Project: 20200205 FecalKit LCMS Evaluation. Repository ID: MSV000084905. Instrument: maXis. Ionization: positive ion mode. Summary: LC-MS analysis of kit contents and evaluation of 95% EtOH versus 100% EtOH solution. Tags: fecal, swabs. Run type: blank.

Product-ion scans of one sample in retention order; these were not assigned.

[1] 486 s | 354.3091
80.9176(6.93),89.0113(8.81),99.0357(6.55),113.0507(8.31),117.0411(8.18),127.0676(11.71),131.0647(18.26),142.0674(5.92),237.1047(6.17),240.1022(5.79),282.9856(6.05),295.2765(11.96),313.2814(42.43),314.2753(13.10),331.2907(100.00),332.2919(14.36),349.3068(8.56),354.3096(32.50)

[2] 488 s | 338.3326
81.0371(4.38),100.0454(4.19),114.0644(4.31),121.0749(7.44),135.0925(5.94),162.9809(3.50),163.1264(4.31),165.0219(3.44),170.1314(4.00),184.8674(3.63),221.2010(3.50),226.2052(3.94),242.8338(3.44),280.1629(3.63),321.3010(22.19),336.1871(4.06),336.3268(3.31),338.3321(100.00)

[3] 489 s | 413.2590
80.9162(14.00),111.0876(11.75),119.0621(8.50),142.9880(10.25),162.1210(9.25),163.1240(9.75),216.9132(8.50),223.0777(9.00),224.0844(9.25),229.0789(8.75),239.0746(9.75),247.8706(11.50),286.9836(13.24),353.1451(8.75),375.2532(8.75),411.0880(15.00),411.1774(15.00),413.2593(100.00)

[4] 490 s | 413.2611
80.9154(13.39),157.0717(5.55),233.1374(5.98),261.0888(4.99),274.9479(5.27),279.1425(5.55),287.0771(6.27),301.1320(8.26),309.2020(5.84),310.0586(6.56),320.7437(5.41),339.1564(5.13),353.1460(5.41),365.2187(5.27),409.3313(5.27),411.1868(20.51),411.2346(6.84),413.2596(100.00)

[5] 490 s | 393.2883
82.9113(19.53),137.1049(12.54),149.0000(100.00),149.1130(9.91),156.0764(13.71),167.0125(16.04),239.0695(10.21),249.8970(9.33),251.0356(10.78),280.1371(11.08),298.8672(9.62),305.1630(11.66),325.1799(9.33),330.1205(11.95),335.2178(16.61),337.1492(10.21),391.2388(10.50),393.2892(88.92)

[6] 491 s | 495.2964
97.0719(9.31),101.0298(9.80),122.0770(9.56),219.9169(8.83),244.8336(9.07),259.0668(8.83),265.0834(9.56),288.0235(9.31),312.1442(12.50),329.1508(12.99),351.1783(10.30),365.3397(10.30),369.1857(11.03),369.8118(8.83),453.8330(8.83),478.7655(10.05),478.8198(10.05),495.2993(100.00)

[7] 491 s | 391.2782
107.9356(4.99),113.1011(7.99),114.1102(4.28),123.0544(6.85),138.0325(5.56),149.0009(100.00),150.0070(11.98),167.0143(31.81),173.9999(5.71),175.0374(4.57),184.8691(4.85),195.0988(4.99),219.0711(6.42),233.0968(5.71),280.1544(6.42),300.8100(4.28),340.8203(4.28),391.2763(4.42)

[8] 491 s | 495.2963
80.9177(4.08),95.0203(2.96),97.0370(2.76),137.0738(3.09),143.0182(2.76),242.8309(3.62),253.0799(2.70),268.1188(2.50),307.0894(3.03),328.8068(3.03),380.8098(3.42),435.2915(2.83),441.3450(2.57),454.9742(2.57),478.9459(2.63),479.2817(3.16),493.2038(5.14),495.2961(100.00)

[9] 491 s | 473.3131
107.9383(8.98),182.9655(9.22),184.8666(15.77),186.8688(10.19),249.0514(32.52),287.0690(9.22),305.1184(61.91),306.1199(23.55),313.1506(13.83),332.9783(8.98),355.0187(11.16),361.1865(70.17),362.1843(37.38),413.2540(15.30),417.2467(46.85),418.2581(30.59),471.2149(14.32),473.3150(100.00)

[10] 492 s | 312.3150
81.0422(2.40),88.0440(3.23),107.0549(2.45),109.0709(2.51),123.0907(2.29),130.0979(1.90),142.9509(2.51),149.1087(2.51),156.1529(2.29),163.0911(1.95),177.0723(2.29),179.0645(2.45),184.8694(2.17),229.1932(2.06),243.2587(2.84),275.1203(1.95),310.2996(13.72),312.3140(100.00)

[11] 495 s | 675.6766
93.0400(3.39),97.0342(2.12),109.0725(5.47),121.0747(3.21),125.0715(2.50),153.1044(2.22),162.8870(3.54),173.1099(2.03),193.1766(2.08),279.3026(2.08),303.2910(5.09),304.2942(2.69),321.3034(10.99),337.1568(2.69),338.3318(100.00),339.3388(23.57),381.2631(2.08),634.4294(3.02)

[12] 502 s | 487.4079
115.0500(13.29),123.0124(10.53),123.0907(11.08),142.0733(13.29),146.8911(14.40),153.0663(13.02),175.1311(10.80),203.0481(10.25),205.0235(12.19),237.0849(17.72),364.1363(11.36),432.2806(12.19),469.2547(14.40),484.4976(11.91),485.1089(11.36),485.2687(10.53),485.3918(15.23),487.4076(100.00)

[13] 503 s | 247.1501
124.0612(100.00),125.0640(11.30),148.0646(3.55),165.0891(3.31),189.0967(2.81),206.1250(3.62),247.1522(20.15)

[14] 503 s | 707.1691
109.0729(10.62),151.1243(8.42),184.8688(15.64),197.1365(9.02),200.8554(8.01),227.1795(10.22),247.1120(9.02),250.8521(7.82),294.1200(7.82),309.1503(8.01),372.1018(7.82),373.1523(8.82),377.1352(9.62),447.1075(10.22),496.1062(8.42),537.4850(11.43),705.5148(8.62),707.1650(100.00)

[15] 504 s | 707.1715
83.0294(5.03),171.0824(4.19),175.0205(5.65),189.0727(4.19),207.0192(5.34),237.0906(6.28),276.9931(5.44),319.2885(4.82),353.1877(4.82),356.0401(4.50),374.1052(4.40),384.2123(4.50),482.8349(4.61),520.9072(4.82),578.7822(4.40),704.5583(4.40),705.5726(5.34),707.1721(100.00)

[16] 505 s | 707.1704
81.0344(1.66),97.0381(1.62),118.9623(1.66),147.0427(1.81),184.8670(2.21),247.1552(1.55),300.8659(1.84),328.8783(1.88),343.0234(1.84),345.2167(1.77),372.0917(2.10),373.0895(1.77),403.1848(1.62),439.1677(1.55),696.5563(1.70),704.9745(1.84),705.4454(1.66),707.1716(100.00)

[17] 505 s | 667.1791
207.0155(36.62),221.0681(31.52),225.0275(45.85),239.0877(18.79),240.0810(19.42),285.0021(23.25),299.0454(25.81),341.0067(76.12),355.0616(73.58),357.0552(28.98),359.0184(43.63),360.0182(27.71),361.0229(18.79),429.0844(100.00),430.0790(78.66),430.1546(16.88),431.0881(39.16),664.0105(18.79)

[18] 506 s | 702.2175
207.0149(42.36),208.0098(17.48),223.0461(60.84),266.9855(24.04),281.0403(33.79),284.9984(23.36),297.0717(35.62),341.0108(21.35),342.0115(16.14),355.0609(64.36),356.0602(36.96),357.0623(33.96),371.0936(86.23),372.0959(41.19),373.0903(27.05),429.0779(28.25),445.1152(100.00),447.1133(23.02)

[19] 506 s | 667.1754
149.0231(26.51),207.0144(34.16),225.0279(21.64),233.1565(16.77),239.0803(25.00),281.0377(19.20),299.0531(28.34),341.0097(31.10),343.0080(22.56),355.0611(38.11),357.0603(22.56),359.0204(21.64),360.0183(25.61),364.1867(17.69),429.0846(100.00),430.0875(84.47),431.0898(46.95),447.0845(18.30)

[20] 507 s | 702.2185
207.0129(19.58),223.0459(43.92),225.0249(15.43),226.0290(28.20),251.1097(17.81),265.0077(18.40),266.9888(18.99),299.0509(46.58),341.0082(16.03),355.0600(46.29),356.0695(16.61),371.0961(100.00),372.0976(34.13),373.0891(28.20),374.1049(29.37),429.0878(26.42),445.1168(39.77),447.1234(30.27)

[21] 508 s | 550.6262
121.0753(4.54),181.1091(4.65),185.8693(5.30),219.1145(3.90),223.0299(3.79),226.9382(3.68),245.8386(3.90),295.1731(4.54),298.3317(13.31),315.1013(4.00),335.1362(3.79),340.9987(4.22),421.7650(4.98),482.8908(4.22),492.7855(4.87),547.3454(3.79),548.0500(6.71),550.6297(100.00)

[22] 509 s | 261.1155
80.9182(8.04),82.9139(5.58),124.0617(8.93),141.0099(3.57),161.1066(7.37),191.0458(4.69),203.0458(7.14),229.8403(7.37),261.1158(100.00)

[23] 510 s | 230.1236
99.0870(6.27),107.0231(6.79),120.0632(6.45),129.0641(7.32),130.9340(4.35),131.0304(5.58),141.9067(3.49),148.0662(12.55),165.0628(4.18),167.0433(5.40),200.9563(9.06),212.1445(4.53),230.1220(100.00)

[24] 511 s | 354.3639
81.0386(13.27),104.9661(11.73),112.9325(10.49),123.0543(16.98),125.0694(11.11),142.9114(11.11),150.1888(10.19),158.9482(14.20),187.0898(11.11),209.0518(12.96),216.9019(10.49),265.1222(10.80),279.0920(10.19),282.0750(10.19),284.2761(41.97),294.1354(10.80),320.7256(11.42),354.3647(100.00)

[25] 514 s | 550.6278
111.0110(3.29),123.0180(3.29),123.0826(3.47),137.1080(4.88),184.8671(3.29),217.0605(4.41),221.0974(4.41),227.0718(3.47),267.9800(3.57),289.1272(3.94),298.3355(11.65),300.1484(3.29),322.9754(3.66),371.1536(3.47),491.2011(3.38),494.2761(4.41),548.6223(5.16),550.6247(100.00)

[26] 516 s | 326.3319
97.0720(7.73),109.0779(7.48),112.0551(7.23),123.0159(10.97),124.9921(10.47),158.9535(7.48),163.1258(6.98),167.0808(6.98),171.0830(10.47),184.0629(8.73),197.0597(9.72),211.0392(7.48),211.0777(6.73),265.0920(6.73),265.1348(7.73),324.1349(9.48),324.3194(18.20),326.3342(100.00)

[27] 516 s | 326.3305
123.0158(5.33),161.1098(3.01),166.1099(3.01),172.0573(3.44),177.0671(3.61),177.1279(3.78),209.0693(3.10),237.0946(5.16),243.1881(3.52),246.8659(3.18),250.1330(3.52),251.0263(3.35),282.3015(3.18),284.3203(6.88),284.3462(5.50),288.1222(5.07),324.3136(4.04),326.3312(100.00)

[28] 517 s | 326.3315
80.9189(2.93),97.0342(2.33),151.0892(4.21),167.0475(2.22),195.0814(2.55),209.0669(2.16),235.1150(3.60),236.2297(2.33),261.2126(2.16),261.8839(5.76),269.1223(3.27),284.2819(2.60),284.3173(3.93),295.1320(2.05),309.2525(3.49),324.1620(2.16),324.3145(4.37),326.3329(100.00)

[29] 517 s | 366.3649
80.9142(8.83),82.9145(18.87),123.0152(16.66),124.0615(11.03),124.9964(9.56),137.0311(16.42),144.0391(9.31),179.0431(9.07),181.0717(9.07),237.1314(9.56),244.8509(9.07),249.1606(10.05),252.0817(8.33),284.2797(15.93),307.1397(8.58),323.1031(9.31),345.1208(12.01),366.3615(100.00)

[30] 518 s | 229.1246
81.0376(69.72),83.0539(89.44),133.0731(72.75),136.0478(53.03),140.9012(71.24),153.0673(56.07),155.9508(39.41),164.0900(74.27),170.9740(45.48),175.1271(45.48),182.8825(63.65),182.9424(42.45),184.8734(100.00),193.1408(45.48),200.9651(40.93),211.1515(50.00),213.1549(42.45),229.1239(71.24)

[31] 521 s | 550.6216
80.9168(3.82),121.0772(2.93),193.1037(2.88),195.1177(2.38),267.1093(4.21),268.2478(2.78),296.3185(2.18),298.3366(8.28),305.1997(2.38),309.1601(2.43),477.3005(3.17),481.2173(2.43),506.9420(2.23),534.0300(2.18),547.2769(3.87),548.2578(2.18),548.3986(3.47),550.6290(100.00)

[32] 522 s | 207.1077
80.9158(7.96),107.0308(8.21),119.0615(8.46),122.0701(12.68),123.0147(9.70),145.0006(9.95),148.0632(54.49),150.0453(9.95),165.0932(63.43),166.0743(28.86),207.1065(100.00)

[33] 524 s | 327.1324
80.9180(26.66),116.0428(14.60),137.0343(23.17),137.0680(11.11),166.1072(11.74),170.0623(11.74),177.0666(11.11),197.0562(37.13),197.1599(17.14),208.8768(12.70),216.0603(12.06),237.0938(29.20),252.0842(12.70),261.8820(16.19),284.7939(31.42),325.1556(29.52),325.1989(19.04),327.1334(100.00)

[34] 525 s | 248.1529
80.9161(9.60),83.0300(2.09),107.0329(1.64),107.9361(1.97),124.0612(100.00),125.0626(11.65),165.0913(2.11),189.0970(1.60),206.1205(6.59),248.1554(1.18)

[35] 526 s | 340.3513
81.0372(3.79),83.0531(8.48),85.0703(3.87),95.0571(3.91),97.0717(11.32),111.0524(4.28),111.0895(8.85),114.0641(7.70),135.0908(4.65),156.1168(5.80),170.1324(3.91),184.8702(3.54),209.0621(3.70),303.2902(9.55),304.3006(4.57),321.3038(11.49),322.3068(4.24),338.3320(100.00)

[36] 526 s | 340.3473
80.9155(5.08),81.0387(4.63),83.0534(7.83),95.0572(7.71),97.0365(5.71),97.0717(13.54),107.0558(8.12),114.0625(4.75),121.0741(5.12),125.0722(5.71),125.1057(4.75),149.1046(5.21),177.1441(5.04),303.2932(9.92),321.3052(18.75),322.3058(13.46),338.3318(100.00),340.3473(77.59)

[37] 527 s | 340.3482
80.9153(3.31),83.0546(7.26),95.0573(3.01),97.0707(4.84),107.0589(2.96),109.0722(3.60),114.0645(5.32),121.0749(2.74),149.1093(3.90),226.1990(2.47),282.2688(3.58),303.2943(5.46),304.2930(3.71),321.3016(10.64),322.3081(7.77),323.3131(2.53),338.3327(80.76),340.3481(100.00)

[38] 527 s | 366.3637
80.9168(15.61),83.0555(13.81),123.0130(20.36),137.0312(18.77),149.1070(15.38),184.1555(10.63),184.8752(9.95),215.0130(9.28),219.0900(14.26),223.0786(19.46),237.0916(14.71),268.1479(9.95),291.1445(13.35),309.1141(13.35),310.8602(10.86),349.3334(30.32),349.3627(11.08),366.3638(100.00)

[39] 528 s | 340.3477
83.0533(3.62),95.0547(4.43),97.0347(1.81),97.0725(4.79),111.0541(2.08),111.0871(3.30),125.1054(2.08),128.0804(3.31),135.0934(2.52),149.1077(2.04),254.2324(2.13),282.2671(1.90),303.2926(7.15),304.2900(2.30),321.3045(10.32),322.3070(2.93),338.3319(46.46),340.3480(100.00)

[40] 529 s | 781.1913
162.8819(6.18),178.9767(11.18),184.8675(7.01),188.0819(5.71),194.9776(5.35),221.0591(4.87),226.0452(4.87),292.2639(4.76),299.0811(4.76),351.1724(5.94),381.1768(5.23),447.0690(5.23),465.2820(5.11),515.1667(4.99),685.5688(6.54),745.0067(4.99),779.3900(4.99),781.1889(100.00)

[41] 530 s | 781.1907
123.0599(5.96),132.9693(7.54),191.0476(8.88),194.9754(6.32),223.0582(5.47),266.9867(5.47),281.0389(7.42),284.0307(6.20),297.0710(8.76),351.1690(5.84),355.0482(5.11),371.0934(5.47),380.0087(5.23),449.0988(5.11),505.9049(5.84),605.0085(5.47),779.6336(5.47),781.1927(100.00)

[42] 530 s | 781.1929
83.0582(2.03),207.0133(3.25),281.0375(3.95),343.0048(2.09),356.0658(3.39),357.0540(2.81),371.0920(1.84),372.0970(2.56),373.0891(2.22),376.0846(1.50),402.7211(2.14),431.0744(2.00),432.0757(1.95),447.1217(3.45),466.9365(1.78),469.3203(1.70),779.5157(2.47),781.1893(100.00)

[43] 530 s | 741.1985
147.0445(27.00),149.0226(54.00),167.0347(35.91),207.0131(29.59),209.0094(27.88),221.0674(37.94),239.0805(26.15),240.0761(29.32),281.0366(100.00),282.0401(37.65),299.0496(94.82),300.0579(48.27),355.0617(44.82),429.0900(87.06),430.0828(34.77),503.1071(73.00),504.1064(62.65),505.1154(33.06)

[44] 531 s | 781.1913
184.8737(1.31),223.0529(1.28),267.9879(3.08),281.0385(1.31),282.0341(2.65),284.9991(1.99),299.0474(2.63),300.0523(2.52),301.0481(1.37),355.0714(1.52),356.0551(2.29),357.0670(1.95),371.0970(2.22),373.0874(1.76),429.0795(2.67),430.0757(2.48),447.1136(1.60),781.1902(100.00)

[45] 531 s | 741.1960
147.0411(52.98),149.0226(15.00),207.0142(21.25),281.0388(65.77),282.0370(15.62),295.0914(15.78),299.0488(100.00),300.0543(21.88),301.0515(14.69),341.0109(18.29),355.0630(16.25),356.0546(22.19),359.0151(41.41),429.0829(61.87),430.0843(28.44),503.1028(44.85),504.1021(24.06),505.1127(38.43)

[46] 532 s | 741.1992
149.0224(68.41),167.0367(30.66),207.0111(28.83),221.0673(43.55),223.0530(26.39),225.0261(34.35),239.0767(24.54),281.0381(43.87),299.0489(100.00),300.0542(38.65),342.0014(29.44),355.0551(39.87),360.0196(30.05),415.0210(27.29),429.0799(54.30),503.1072(99.71),504.1029(24.54),505.1018(33.45)

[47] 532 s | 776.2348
147.0411(23.05),149.0220(33.98),207.0155(26.56),223.0498(65.23),266.9847(92.97),281.0374(60.16),299.0464(77.73),300.0543(26.17),341.0099(24.22),355.0631(42.58),356.0606(75.78),371.0945(74.22),372.0977(53.12),429.0867(34.77),430.0892(39.06),445.1170(100.00),446.1201(36.33),773.3868(23.83)

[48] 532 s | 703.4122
137.0327(10.91),149.0695(5.26),154.1153(5.26),163.0542(5.26),211.0789(6.70),295.1237(9.07),315.1124(8.15),349.9461(7.62),377.2244(5.26),383.1592(5.12),397.1815(5.12),407.2059(5.12),671.3962(18.40),689.3960(6.70),701.3367(13.13),701.4307(11.30),701.5799(8.80),703.4109(100.00)

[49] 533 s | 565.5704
124.0605(23.84),184.8664(19.23),269.1195(16.15),279.1141(17.69),281.2801(17.69),282.2687(77.93),283.2748(27.44),299.2983(16.92),309.3100(28.71),310.3011(91.80),311.3030(49.49),327.3300(40.50),345.1377(20.00),562.9722(15.64),563.2493(17.69),563.3361(15.89),563.4365(22.56),565.5635(100.00)

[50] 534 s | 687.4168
124.0636(6.86),137.0351(2.62),161.1019(2.56),184.8697(2.62),269.1208(2.99),311.1763(2.62),356.0545(2.99),381.1869(4.74),440.1652(3.87),443.2143(4.18),475.3157(3.43),486.9833(3.12),516.2711(2.87),521.3877(3.74),651.0760(3.68),685.4425(11.48),685.4977(4.37),687.4202(100.00)

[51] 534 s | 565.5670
80.9168(35.40),97.0715(12.60),185.8662(10.99),246.9736(10.72),255.0427(18.49),281.2851(11.53),282.2641(78.03),284.7992(14.48),292.9351(12.60),299.2925(15.01),310.2975(100.00),311.3046(21.45),337.1186(16.89),401.1452(13.40),443.3231(16.09),562.2775(12.34),563.4191(12.34),565.5632(64.89)

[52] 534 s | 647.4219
123.0904(14.23),132.0551(15.59),228.9875(14.58),280.1129(14.58),284.7949(17.63),289.0853(19.32),295.1001(16.27),313.8999(13.56),322.2138(14.23),335.1845(17.63),344.7621(15.59),346.1474(16.94),403.1949(19.32),423.1660(22.03),537.2687(13.90),645.3345(20.34),645.4905(14.92),647.4230(100.00)

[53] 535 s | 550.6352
82.9160(12.33),97.0356(13.00),107.9306(12.67),151.1263(11.67),223.0460(14.34),237.0684(13.00),298.3329(100.00),305.0835(15.00),311.1384(17.67),334.1664(13.34),347.1729(20.33),384.2272(14.00),411.1579(13.34),428.2322(17.34),506.5575(13.00),519.2477(12.00),530.4578(12.00),535.3326(16.00)

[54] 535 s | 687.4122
85.0321(4.30),110.0734(4.20),183.0467(4.30),216.9032(5.86),217.1419(4.69),238.0904(4.10),239.0158(4.10),255.1023(4.88),382.0777(4.49),402.7162(4.10),427.3222(4.10),448.9525(4.20),684.1084(4.49),685.3419(6.64),685.3785(9.08),685.4308(21.19),685.5278(4.59),687.4147(100.00)

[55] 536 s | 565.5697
123.0511(14.72),153.0330(17.47),181.0637(22.61),187.0107(14.72),226.9439(14.38),241.0547(16.44),281.2863(19.52),282.2661(100.00),283.2664(33.23),310.2998(71.92),327.3242(45.56),347.1458(20.20),358.7408(14.38),371.1216(14.38),397.1469(15.06),398.9844(18.15),421.2178(16.10),565.5665(95.21)

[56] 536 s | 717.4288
208.9900(6.16),275.1133(8.30),387.2525(5.89),463.3373(8.30),483.2560(8.84),535.2960(7.09),569.1643(7.09),614.3505(6.29),669.4106(18.33),670.4097(52.20),671.4382(11.11),674.9619(6.02),703.4111(6.70),714.3724(9.10),715.3429(7.90),715.3777(6.56),715.5725(12.18),717.4243(100.00)

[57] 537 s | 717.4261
80.9179(7.86),209.0682(7.14),226.9363(7.14),239.1102(7.29),279.1451(6.85),441.2112(6.85),497.2697(10.86),504.9827(8.14),655.3785(7.57),669.4017(31.86),670.1198(8.14),670.4177(43.85),671.4149(12.85),672.4119(9.72),687.4180(13.57),702.4270(11.43),715.5797(24.72),717.4294(100.00)

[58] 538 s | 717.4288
168.0364(6.40),205.0714(9.25),311.1131(9.39),497.2819(14.01),599.2650(8.84),669.3971(15.23),670.3988(23.95),671.1187(6.26),671.4090(11.70),672.3882(6.67),676.9061(6.40),678.9716(7.89),687.4237(7.62),702.4042(11.16),703.4155(8.84),705.4378(7.48),715.3583(11.02),717.4296(100.00)

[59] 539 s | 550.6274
80.9169(3.14),109.0747(4.26),123.0165(4.05),165.1456(2.66),169.0260(2.13),175.1273(2.19),181.0669(4.05),185.8742(2.50),191.1599(2.61),209.0570(3.36),267.1009(3.62),295.1141(2.13),298.3364(14.60),299.3346(2.34),335.1718(2.13),337.1092(2.50),381.1764(2.56),550.6279(100.00)

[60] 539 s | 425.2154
82.9151(42.21),123.0141(68.71),169.0291(18.27),181.0622(18.27),184.8689(23.93),198.8355(20.87),209.0594(39.15),223.0790(40.88),237.0931(27.40),254.8064(24.79),269.8524(21.32),277.1602(27.40),295.1397(31.31),305.1216(29.15),364.9197(18.71),367.1618(40.02),423.2030(100.00),423.2739(24.36)

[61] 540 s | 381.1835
121.0334(14.47),128.9272(12.00),138.0234(12.61),153.0329(18.15),161.1107(12.93),163.0516(29.83),191.0570(14.47),193.0643(13.23),195.0890(16.92),209.0573(17.54),233.0712(14.15),257.1442(13.84),299.1462(12.00),319.1438(12.00),321.1562(16.31),379.1212(12.30),379.1779(15.08),381.1853(100.00)

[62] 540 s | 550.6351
80.9172(2.84),90.9484(1.79),97.0020(1.79),107.9394(1.94),139.0503(3.38),179.0425(1.89),181.0630(3.78),194.0099(2.34),211.0692(1.84),254.2658(1.89),275.1132(2.39),288.1482(2.09),298.3365(5.92),325.1135(1.94),353.1875(2.34),475.4658(2.04),534.4868(1.84),550.6270(100.00)

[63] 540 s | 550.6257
82.9115(2.40),143.0854(1.70),183.0538(1.90),251.1055(2.19),295.2739(2.11),298.3363(6.25),307.1394(1.82),320.2138(1.95),322.2368(1.66),337.2202(1.61),347.0455(1.70),361.2615(1.82),408.2455(1.86),445.4354(1.61),451.1911(2.11),489.1541(1.86),548.2770(2.36),550.6256(100.00)

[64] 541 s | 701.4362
80.9183(13.31),170.9458(15.91),216.8984(14.93),225.0829(13.64),227.0735(15.26),233.0345(13.96),240.1102(14.61),297.0703(23.38),305.2117(13.64),355.0621(14.93),357.0087(13.64),366.7726(14.28),371.0824(15.91),553.2474(15.26),697.9017(16.55),698.5844(16.24),698.9265(13.96),701.4343(100.00)

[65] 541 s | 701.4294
97.0335(6.41),129.0637(5.87),137.0315(5.61),146.9806(6.27),192.9974(8.81),207.0125(7.88),223.0441(8.68),227.0765(5.74),355.0615(13.35),366.7646(9.21),371.1009(9.08),387.7675(5.87),419.1610(5.61),420.9475(6.01),617.0172(6.41),699.3923(8.81),699.5564(17.63),701.4341(100.00)

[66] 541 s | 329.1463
90.9454(11.18),124.9964(15.10),137.0271(12.08),162.8844(23.86),165.9055(10.57),197.0633(27.20),203.0892(9.97),210.9573(12.38),233.1090(9.97),239.0745(11.18),239.0926(12.99),239.8384(9.97),253.1152(12.99),253.2412(13.60),255.1057(33.84),269.1158(12.38),327.1687(18.13),329.1447(100.00)

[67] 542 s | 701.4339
151.0903(3.03),191.0082(3.03),223.0797(3.71),237.0990(5.61),279.1020(4.24),329.1606(3.49),346.7784(3.64),355.1735(5.08),392.4362(3.34),397.2108(3.18),431.3512(3.49),529.3281(3.11),665.5243(3.79),698.9979(4.55),699.2240(3.79),699.3473(3.87),699.4801(3.49),701.4302(100.00)

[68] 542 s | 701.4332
151.0502(2.74),184.8657(3.01),186.8693(2.11),193.0752(2.92),213.0011(2.15),267.0534(2.38),272.9901(2.24),281.0920(2.83),281.1177(3.59),295.1407(2.20),445.1165(2.15),447.3398(2.38),461.3385(2.11),698.9836(3.23),699.3702(5.25),699.4697(2.24),699.5939(3.68),701.4339(100.00)

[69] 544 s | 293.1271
123.0166(100.00),136.9978(56.79),158.9337(43.25),161.0720(54.07),178.0799(39.21),194.1068(48.66),194.1381(52.72),205.1299(40.56),211.0737(45.97),217.1099(54.07),226.9361(78.43),231.0814(67.61),233.1288(36.49),233.1725(39.21),236.1437(45.97),237.0972(77.02),291.1026(39.21),291.1418(71.64)

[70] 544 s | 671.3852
122.9836(6.53),197.0650(12.42),242.8293(10.03),256.1159(8.12),283.1045(8.12),311.1027(8.12),312.0488(7.48),317.1641(6.85),327.1615(10.83),333.8215(6.85),353.1444(7.01),363.1836(7.80),385.1694(16.72),458.1161(7.48),487.3773(6.69),602.8828(7.01),669.3471(12.90),671.3846(100.00)

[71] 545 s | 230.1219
115.0481(4.29),132.9599(5.12),143.9057(4.01),144.0222(4.98),148.0621(11.21),149.0656(3.87),153.1152(4.70),163.0133(4.01),184.8755(9.27),189.0186(3.87),203.0050(4.98),211.1126(4.84),212.0923(3.59),212.1553(4.29),214.0947(5.40),230.1235(100.00)

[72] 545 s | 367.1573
80.9169(64.77),95.9870(36.00),117.0286(41.60),132.9741(31.99),136.0281(31.99),137.0268(42.39),163.0525(33.58),165.0082(39.97),177.0718(32.78),193.0322(40.80),196.8523(40.80),207.0466(37.59),254.2349(31.99),265.0843(33.58),285.2932(47.20),330.8577(35.20),365.1119(50.38),365.1823(100.00)

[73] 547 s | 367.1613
80.9163(40.09),82.9132(14.05),109.0739(6.96),123.0156(24.35),123.0575(6.82),137.0322(16.15),181.0645(13.26),183.0437(6.89),237.0945(18.49),251.0741(7.86),293.1219(7.65),307.1401(12.05),309.1584(9.85),349.3363(12.40),365.1448(40.43),365.1859(52.44),365.2141(21.46),367.1641(100.00)

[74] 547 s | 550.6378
80.9179(29.67),125.1065(15.75),134.0125(15.38),137.0326(23.07),184.8707(15.38),193.0232(15.75),229.0595(18.32),279.1037(27.84),280.9408(15.38),296.3185(24.17),298.3372(100.00),299.3459(23.07),318.8524(17.58),331.2117(16.49),346.1730(19.05),355.1332(17.94),383.1590(17.58),548.3557(16.11)
